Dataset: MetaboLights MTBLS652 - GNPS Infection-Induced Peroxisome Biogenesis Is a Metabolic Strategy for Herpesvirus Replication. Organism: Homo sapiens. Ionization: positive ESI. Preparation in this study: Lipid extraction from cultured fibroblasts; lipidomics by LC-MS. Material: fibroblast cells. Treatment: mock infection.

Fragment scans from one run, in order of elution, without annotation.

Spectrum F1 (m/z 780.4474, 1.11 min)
Peak m/z;Rel. Int. (%)
614.033;5
661.789;5
663.954;13
681.878;9
703.367;4
711.560;9
712.074;8
722.081;6
734.029;4
737.995;5
743.843;11
762.017;7
762.994;100
763.907;5

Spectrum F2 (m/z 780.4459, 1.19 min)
Peak m/z;Rel. Int. (%)
521.296;5
614.086;7
631.137;9
663.761;8
674.744;4
681.534;9
682.381;12
687.042;6
701.095;8
711.693;11
741.261;6
744.575;21
745.417;6
748.339;5
763.002;100

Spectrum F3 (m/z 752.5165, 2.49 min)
Peak m/z;Rel. Int. (%)
265.038;6
271.295;9
277.044;8
338.868;6
343.750;6
367.333;4
415.175;16
485.377;7
546.287;7
606.961;11
611.616;10
643.078;13
649.878;6
689.173;16
694.113;8
705.838;66
707.329;11
716.037;25
720.194;8
733.662;12
734.417;24
734.971;100
735.480;21

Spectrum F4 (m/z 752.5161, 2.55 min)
Peak m/z;Rel. Int. (%)
248.876;4
279.112;5
363.260;22
460.207;6
532.865;7
542.782;5
592.368;5
613.582;9
615.292;8
645.696;6
655.003;7
672.746;7
689.088;13
691.162;13
693.209;7
696.114;5
703.620;4
705.849;22
719.446;6
734.916;100
737.133;11

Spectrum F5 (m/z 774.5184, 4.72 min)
Peak m/z;Rel. Int. (%)
256.293;11
266.917;4
280.913;15
304.114;9
340.367;16
341.940;84
371.083;17
480.417;5
483.917;6
503.749;22
508.124;12
526.124;7
614.907;41
615.784;8
637.417;5
638.917;6
642.744;100
643.317;35
645.500;5
685.550;8
704.296;9
711.193;10
713.292;8
716.112;16
727.358;7
728.110;26
736.083;4
738.091;23
755.823;31

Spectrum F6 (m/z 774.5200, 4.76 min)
Peak m/z;Rel. Int. (%)
312.354;13
342.163;100
353.207;9
371.122;11
425.118;7
461.703;11
502.026;25
529.531;35
562.042;10
595.583;5
615.187;45
623.790;14
642.621;40
643.142;61
669.119;10
674.917;6
675.799;22
693.862;8
697.167;5
713.375;10
727.762;25
732.375;7
736.038;16
740.133;7
755.938;31
756.462;36

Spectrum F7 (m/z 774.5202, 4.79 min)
Peak m/z;Rel. Int. (%)
342.089;100
365.031;8
370.754;11
484.291;6
501.880;7
524.964;5
530.049;5
567.805;5
614.943;14
633.364;9
643.018;44
659.623;6
665.204;6
666.116;5
675.989;10
678.040;4
711.097;23
727.917;35
736.091;13
746.537;5
756.700;5
757.544;6

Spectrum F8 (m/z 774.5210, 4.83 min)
Peak m/z;Rel. Int. (%)
280.876;13
295.113;10
340.911;17
342.171;74
366.792;10
371.077;36
384.667;4
421.203;16
441.116;9
484.219;31
489.327;17
501.269;15
518.750;6
537.044;10
611.750;4
615.161;100
628.167;4
630.917;4
634.389;10
639.250;4
642.302;34
642.970;66
643.961;10
660.500;5
668.815;21
670.373;7
675.714;8
687.455;10
716.286;7
728.089;32
728.804;10
732.000;5
738.778;12
750.950;10
756.265;37
757.003;14

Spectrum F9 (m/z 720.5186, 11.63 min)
Peak m/z;Rel. Int. (%)
221.083;4
376.207;6
417.214;11
432.500;6
497.464;7
498.029;10
508.083;4
520.991;10
547.298;29
548.620;7
561.606;12
562.132;25
563.083;14
566.632;7
583.929;13
594.378;10
599.005;42
599.962;34
603.879;10
624.788;74
642.917;5
652.963;10
659.021;11
670.257;16
670.999;16
673.337;28
674.049;10
676.750;5
677.536;7
681.333;4
683.508;12
684.780;20
688.070;20
690.083;5
702.166;100
702.970;52

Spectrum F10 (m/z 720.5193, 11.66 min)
Peak m/z;Rel. Int. (%)
299.207;9
320.750;8
342.236;32
475.829;37
490.952;10
493.951;18
525.122;16
534.046;15
545.789;12
561.637;16
562.431;27
577.043;11
579.035;14
586.449;15
599.113;76
610.167;22
615.167;8
620.197;12
624.658;100
638.699;16
640.891;16
646.167;8
654.280;17
656.083;9
656.955;33
670.791;87
673.549;71
674.065;29
674.758;10
677.866;16
681.460;11
688.152;24
701.870;49
702.561;55
703.275;59
709.508;32

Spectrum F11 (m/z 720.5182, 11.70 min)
Peak m/z;Rel. Int. (%)
384.917;9
433.040;8
436.132;11
445.083;18
451.373;16
455.401;22
476.259;47
546.250;7
561.203;15
562.208;11
564.369;16
584.334;17
585.039;10
596.379;13
598.889;63
600.038;19
602.112;13
610.081;25
612.961;12
624.410;45
624.994;21
635.043;17
637.954;13
638.525;16
640.380;11
656.950;15
661.440;13
670.530;48
674.710;14
677.881;23
678.466;11
690.115;20
691.779;11
701.985;100
702.779;41
703.949;25

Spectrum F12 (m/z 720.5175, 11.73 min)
Peak m/z;Rel. Int. (%)
258.058;14
291.173;28
294.862;16
416.699;13
476.455;10
493.985;40
509.117;12
520.857;16
521.875;15
547.981;22
555.699;12
557.040;15
562.127;31
564.387;57
578.120;20
578.712;27
584.202;22
585.018;18
590.630;12
598.806;51
599.785;20
609.558;24
624.289;62
624.819;63
638.715;13
658.196;13
669.886;13
670.585;55
671.249;23
674.064;60
679.381;14
693.139;14
698.531;14
701.361;20
702.346;100
703.238;48

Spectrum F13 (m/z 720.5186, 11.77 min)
Peak m/z;Rel. Int. (%)
288.786;9
307.116;9
327.215;7
453.869;6
476.355;8
499.378;6
504.302;10
526.167;5
534.041;7
562.080;19
567.583;4
568.776;11
583.693;13
598.187;12
598.858;21
599.573;24
606.046;7
606.944;11
621.135;8
624.480;48
638.333;4
647.917;5
652.038;13
657.126;6
660.647;10
670.538;16
673.738;10
683.695;7
689.395;10
699.500;6
701.667;4
702.339;100

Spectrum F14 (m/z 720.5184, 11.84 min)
Peak m/z;Rel. Int. (%)
220.950;14
267.921;22
305.952;9
349.901;31
365.978;28
421.954;9
454.963;12
463.539;15
494.124;8
534.000;7
538.167;5
546.917;6
548.129;9
561.709;15
564.833;6
574.879;9
576.917;5
583.947;11
598.968;29
603.208;17
605.083;6
616.375;9
620.742;20
623.250;6
624.755;50
632.407;22
636.000;6
661.369;22
670.523;36
673.771;17
677.961;24
684.015;59
687.800;15
691.472;15
701.368;11
702.091;100

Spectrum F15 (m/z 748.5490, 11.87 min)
Peak m/z;Rel. Int. (%)
222.877;18
311.221;16
320.032;17
323.333;8
328.917;10
373.128;11
428.875;11
430.744;25
432.795;28
442.995;25
523.870;15
532.704;18
564.041;14
592.456;22
596.530;21
599.931;18
602.941;18
613.029;14
624.707;35
627.037;14
640.408;23
642.541;12
646.500;8
659.204;14
666.585;36
675.026;19
685.052;37
701.703;14
703.622;29
704.786;20
709.945;14
711.538;10
712.168;21
716.510;28
730.534;100
732.025;26

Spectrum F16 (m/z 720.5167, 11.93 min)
Peak m/z;Rel. Int. (%)
384.122;9
388.167;6
447.383;11
457.917;8
458.949;11
476.216;30
494.083;33
519.709;21
538.136;11
545.940;15
547.500;6
548.123;10
551.083;7
562.035;31
563.505;30
568.130;13
579.614;12
592.609;24
599.104;59
622.954;14
624.329;85
625.083;10
639.127;9
646.216;13
651.543;16
657.167;9
670.613;34
674.098;23
678.834;17
684.333;6
689.529;27
693.167;8
701.958;100
702.613;28
703.338;17
704.083;5

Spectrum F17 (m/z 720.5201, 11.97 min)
Peak m/z;Rel. Int. (%)
257.209;11
377.036;11
389.361;11
394.278;17
431.130;11
436.952;9
453.708;11
476.304;33
494.023;18
494.702;13
525.203;23
531.872;12
561.985;25
563.138;14
570.200;12
574.944;12
583.442;12
584.215;11
584.798;10
598.935;100
609.869;9
624.661;92
634.528;10
642.364;10
651.758;22
653.049;12
670.295;65
670.918;56
673.749;24
674.434;9
676.944;12
678.042;16
693.034;11
701.596;10
702.152;48
702.966;29

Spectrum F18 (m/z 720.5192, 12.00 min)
Peak m/z;Rel. Int. (%)
251.750;5
292.946;26
378.750;6
476.275;31
492.667;5
493.744;23
494.333;5
496.083;6
508.500;6
518.917;7
550.500;7
562.222;16
570.887;14
572.957;15
579.110;13
589.124;14
596.333;5
598.880;64
603.250;6
624.795;81
635.333;5
638.470;40
643.083;7
647.695;12
651.167;5
652.092;18
670.751;27
673.887;57
678.319;14
684.203;11
684.961;17
687.819;26
690.000;6
701.783;36
702.445;100
702.951;14

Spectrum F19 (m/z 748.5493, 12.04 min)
Peak m/z;Rel. Int. (%)
318.833;25
356.113;38
360.221;23
375.298;12
430.871;17
448.417;8
491.912;21
507.134;18
524.042;19
546.031;13
562.110;41
568.048;13
574.461;12
583.621;11
586.706;11
594.500;6
604.750;8
606.630;10
629.167;8
638.498;21
649.129;58
661.293;44
663.031;15
670.750;7
672.333;6
679.410;18
689.382;18
701.639;26
705.698;17
708.167;9
711.708;9
714.083;6
714.703;15
720.500;8
728.953;30
730.366;100

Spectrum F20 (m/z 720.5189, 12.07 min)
Peak m/z;Rel. Int. (%)
225.283;7
270.965;7
384.368;8
428.869;6
452.876;6
463.876;11
476.266;25
493.872;62
494.491;17
552.782;8
562.171;23
562.974;18
569.888;8
596.857;10
598.969;60
600.243;13
617.880;8
624.346;14
631.130;7
652.256;17
654.291;5
656.624;6
657.546;6
659.629;13
662.038;7
667.238;12
670.666;43
673.951;9
677.336;11
677.879;24
682.083;4
685.833;4
688.051;7
702.250;100
703.125;6
706.532;15

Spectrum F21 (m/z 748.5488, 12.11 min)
Peak m/z;Rel. Int. (%)
319.247;13
397.293;9
432.809;20
486.386;14
487.167;5
525.206;12
562.341;16
595.417;4
597.768;9
599.881;10
602.542;18
627.121;6
638.379;8
648.667;5
652.627;6
662.964;8
666.722;36
685.198;7
704.457;6
705.862;17
710.083;5
712.294;12
714.717;10
723.084;20
728.110;10
730.027;100
730.641;28
731.887;9

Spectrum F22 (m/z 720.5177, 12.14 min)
Peak m/z;Rel. Int. (%)
236.833;7
382.121;10
430.417;5
464.708;20
476.397;12
494.038;16
524.301;12
539.954;14
545.944;12
562.119;88
562.971;22
568.090;9
578.583;8
583.869;12
599.090;64
600.167;20
614.667;6
615.212;14
616.378;11
620.500;5
624.609;100
633.500;5
637.757;23
639.250;5
642.581;34
648.411;27
656.292;15
670.533;39
673.818;91
677.632;11
678.434;22
698.129;21
701.250;5
702.191;75
703.040;43
703.784;12

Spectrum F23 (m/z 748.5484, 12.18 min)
Peak m/z;Rel. Int. (%)
316.125;10
318.958;10
355.044;9
356.904;27
357.750;9
378.786;31
411.083;7
417.038;21
433.042;11
492.750;10
506.036;13
536.792;14
560.083;7
563.467;15
568.052;13
581.250;7
585.250;8
592.880;11
609.000;7
613.460;12
627.025;16
633.303;14
635.705;13
649.282;12
652.926;52
666.901;54
670.629;12
680.193;15
689.126;18
698.819;27
701.372;19
701.992;29
711.538;20
714.618;11
730.217;100
730.876;15

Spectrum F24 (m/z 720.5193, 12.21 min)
Peak m/z;Rel. Int. (%)
291.911;19
304.299;8
404.917;5
463.373;8
476.011;42
480.198;17
494.339;23
522.202;15
525.941;13
537.330;19
562.067;26
564.109;12
591.204;11
597.877;14
599.064;27
600.167;6
617.196;12
624.764;25
642.882;12
646.000;5
652.206;8
656.371;7
657.037;9
658.704;16
665.950;11
667.083;4
668.750;5
670.753;57
674.032;13
678.115;8
685.125;11
686.169;14
697.205;8
702.078;100
702.917;6
711.780;12

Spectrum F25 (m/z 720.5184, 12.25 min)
Peak m/z;Rel. Int. (%)
362.250;5
362.917;7
363.833;7
446.384;11
448.167;6
454.798;16
462.722;12
476.040;10
494.152;38
507.000;6
520.860;16
579.577;15
592.250;6
598.729;41
600.250;6
603.318;10
621.205;10
624.849;42
647.500;8
661.212;9
670.672;100
671.198;17
674.040;18
674.697;26
675.291;13
676.378;36
678.754;27
681.652;31
683.872;17
685.051;13
688.167;7
692.779;22
701.520;19
702.114;94
702.878;80
710.612;14

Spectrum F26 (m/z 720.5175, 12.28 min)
Peak m/z;Rel. Int. (%)
347.039;9
357.056;9
410.294;6
427.663;27
476.040;32
492.460;7
494.063;39
503.717;10
504.667;5
513.443;8
520.037;6
538.029;11
548.883;9
552.862;10
559.612;7
562.177;20
568.381;11
592.207;8
598.551;14
599.088;35
610.571;6
652.254;6
656.493;14
669.289;9
670.814;59
673.940;33
677.830;13
683.886;19
684.851;10
686.453;7
697.579;17
700.584;20
701.801;28
702.413;100
703.315;17
705.636;28

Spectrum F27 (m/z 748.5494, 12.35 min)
Peak m/z;Rel. Int. (%)
313.333;7
356.750;6
397.375;14
406.167;8
416.878;34
430.942;14
482.290;20
499.167;7
504.867;32
512.130;12
518.132;16
546.297;25
579.869;22
603.285;13
630.963;22
638.818;12
646.500;8
652.529;28
654.279;17
655.833;9
661.370;11
666.579;10
667.545;14
669.802;15
671.030;15
683.373;11
698.341;94
699.037;15
700.782;13
702.083;10
703.916;24
705.030;15
709.826;26
711.542;16
730.119;38
730.741;100

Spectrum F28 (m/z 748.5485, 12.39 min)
Peak m/z;Rel. Int. (%)
300.249;18
326.905;11
332.964;6
414.942;9
430.917;4
432.161;12
451.202;6
475.833;4
509.808;8
538.120;9
550.956;6
584.620;6
602.950;6
619.442;9
624.708;17
627.119;7
633.976;9
646.377;7
648.953;6
649.500;5
652.906;21
661.786;7
665.943;8
666.486;15
685.046;6
687.445;10
701.790;7
703.083;4
705.240;11
709.851;7
710.701;9
714.661;15
726.860;9
729.945;7
730.453;100
731.082;10

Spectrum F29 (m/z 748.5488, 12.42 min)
Peak m/z;Rel. Int. (%)
237.041;10
356.951;13
372.750;6
430.779;10
432.821;19
466.544;8
474.961;8
491.118;14
493.211;8
504.789;10
519.207;17
547.025;23
559.281;10
562.045;15
563.210;7
583.034;12
611.539;11
614.454;19
653.051;9
660.083;7
666.549;12
667.125;10
669.471;17
672.257;9
685.105;35
702.712;10
704.281;11
709.926;31
712.070;66
712.880;10
714.746;22
727.754;29
729.533;13
730.277;100
730.993;14
739.719;10

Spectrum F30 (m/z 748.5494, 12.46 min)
Peak m/z;Rel. Int. (%)
332.167;5
371.202;9
430.834;6
432.875;9
494.062;26
500.369;7
535.369;7
537.378;11
546.163;14
549.167;5
561.956;9
569.544;6
580.734;12
581.917;5
607.049;9
612.333;4
624.931;20
628.122;7
649.417;5
650.167;7
652.370;10
657.959;8
665.750;4
666.834;55
674.462;16
685.120;8
688.045;10
693.333;6
698.833;4
702.012;21
712.201;11
714.333;11
716.423;19
729.882;34
730.421;100
731.626;8

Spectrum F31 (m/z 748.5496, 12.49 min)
Peak m/z;Rel. Int. (%)
250.120;13
252.789;9
282.966;9
299.951;11
357.083;7
428.879;14
431.701;23
488.032;10
489.472;8
524.280;19
525.552;13
531.417;5
532.120;11
546.286;13
586.583;6
597.000;6
612.094;32
624.364;15
625.378;8
638.870;22
648.583;6
652.759;27
657.286;9
666.554;29
683.579;25
685.333;5
688.915;10
698.668;36
699.245;18
701.777;50
706.371;10
711.582;18
714.667;7
716.138;12
729.632;19
730.479;100

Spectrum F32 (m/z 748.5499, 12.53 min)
Peak m/z;Rel. Int. (%)
410.969;29
417.037;10
430.124;8
460.840;13
486.500;6
496.211;11
508.214;8
523.964;14
561.698;12
562.250;4
584.546;8
608.541;9
615.066;24
627.957;12
630.788;11
643.167;4
652.750;4
666.541;45
677.250;4
685.096;27
694.119;10
698.541;27
701.714;52
703.333;5
709.874;19
711.868;15
730.353;100
730.917;4

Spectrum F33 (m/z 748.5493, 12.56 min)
Peak m/z;Rel. Int. (%)
229.131;10
269.878;11
356.882;11
430.678;20
432.779;29
451.119;10
473.884;15
478.382;14
489.883;10
492.536;10
500.946;18
525.340;25
534.202;10
536.036;11
562.209;16
566.871;25
568.083;8
580.788;14
584.042;15
589.367;13
596.776;16
611.574;14
612.765;22
626.797;12
631.169;16
636.871;13
652.535;32
666.673;30
683.176;29
687.856;16
698.328;52
701.458;14
702.090;36
705.549;15
712.162;36
730.258;100

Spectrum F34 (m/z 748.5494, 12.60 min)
Peak m/z;Rel. Int. (%)
317.796;12
349.917;6
377.833;5
429.209;8
430.714;20
470.792;19
476.417;5
491.583;5
493.083;6
506.896;8
535.000;5
544.961;18
550.946;10
559.917;5
563.114;10
576.333;5
590.583;9
612.500;24
616.952;11
623.250;5
625.083;7
628.613;11
638.886;13
652.691;41
662.810;19
666.225;21
666.878;27
677.119;12
698.467;10
701.817;40
702.750;6
710.284;9
712.000;6
730.025;100
730.678;50
738.833;7

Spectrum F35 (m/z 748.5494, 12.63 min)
Peak m/z;Rel. Int. (%)
251.215;6
280.958;5
317.376;9
352.710;10
356.891;9
378.456;11
392.917;4
429.872;17
430.814;17
432.380;7
448.043;10
504.156;22
537.538;7
579.751;14
603.867;12
616.960;7
627.057;20
649.253;18
650.458;7
652.782;17
666.267;32
667.052;21
690.534;8
698.460;31
698.981;17
701.916;15
702.705;18
705.302;15
705.969;9
712.081;42
713.880;6
717.207;13
719.703;8
727.793;8
730.149;100
731.025;22

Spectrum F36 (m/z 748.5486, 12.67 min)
Peak m/z;Rel. Int. (%)
309.046;15
310.963;10
356.955;11
395.120;11
427.969;12
431.869;21
457.380;11
477.130;10
492.787;10
513.369;9
518.953;16
548.032;13
581.632;15
582.710;12
603.655;25
615.028;11
620.539;17
621.223;12
642.214;9
649.884;11
652.681;26
658.546;8
666.794;17
670.770;36
684.871;9
686.300;11
689.211;19
693.377;19
698.515;22
703.194;18
706.138;24
709.138;30
714.696;11
722.974;14
729.812;42
730.361;100

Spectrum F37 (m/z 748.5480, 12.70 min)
Peak m/z;Rel. Int. (%)
295.000;4
356.951;5
416.887;12
432.301;8
490.707;4
524.365;5
566.879;4
572.866;4
577.091;7
591.120;6
613.055;18
618.086;8
638.703;6
650.290;12
652.841;38
658.006;11
666.686;19
681.970;7
689.054;5
698.273;25
705.122;8
712.410;26
714.266;7
717.609;6
719.627;7
727.717;4
730.118;100
730.841;7
739.066;10

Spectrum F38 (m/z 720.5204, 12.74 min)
Peak m/z;Rel. Int. (%)
263.047;9
291.199;7
474.287;8
476.131;18
478.912;9
494.179;21
508.787;6
530.376;5
534.962;4
566.036;8
571.126;5
585.131;7
591.306;7
597.628;7
598.894;24
599.873;5
600.455;5
615.041;11
622.247;7
624.759;17
638.714;5
651.866;7
660.195;6
661.287;8
670.298;34
673.047;5
674.129;6
684.027;8
684.625;7
697.209;5
702.114;100
702.798;5

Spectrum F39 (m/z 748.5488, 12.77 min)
Peak m/z;Rel. Int. (%)
242.802;18
356.968;25
378.036;11
385.370;15
403.951;13
421.737;28
430.915;25
492.138;14
510.091;30
512.422;21
551.052;11
580.870;11
586.413;20
608.038;12
608.868;14
612.861;13
627.072;30
635.193;13
638.586;55
652.922;100
653.942;15
660.459;17
666.758;37
670.655;16
682.801;10
685.168;25
689.024;14
695.170;23
697.805;22
698.568;21
704.219;11
704.949;11
710.118;11
711.750;11
717.319;33
730.206;72

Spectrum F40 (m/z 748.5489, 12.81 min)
Peak m/z;Rel. Int. (%)
341.324;11
416.797;21
432.801;10
445.535;14
490.250;6
490.883;14
517.217;9
555.008;22
580.667;4
582.545;7
584.861;10
589.207;9
589.750;4
604.393;10
610.787;9
612.436;18
637.787;7
638.805;8
652.690;64
659.962;9
667.006;20
675.259;24
678.626;7
698.651;100
701.800;24
702.429;7
712.280;34
714.417;6
720.833;5
729.977;72
730.593;28
733.206;10
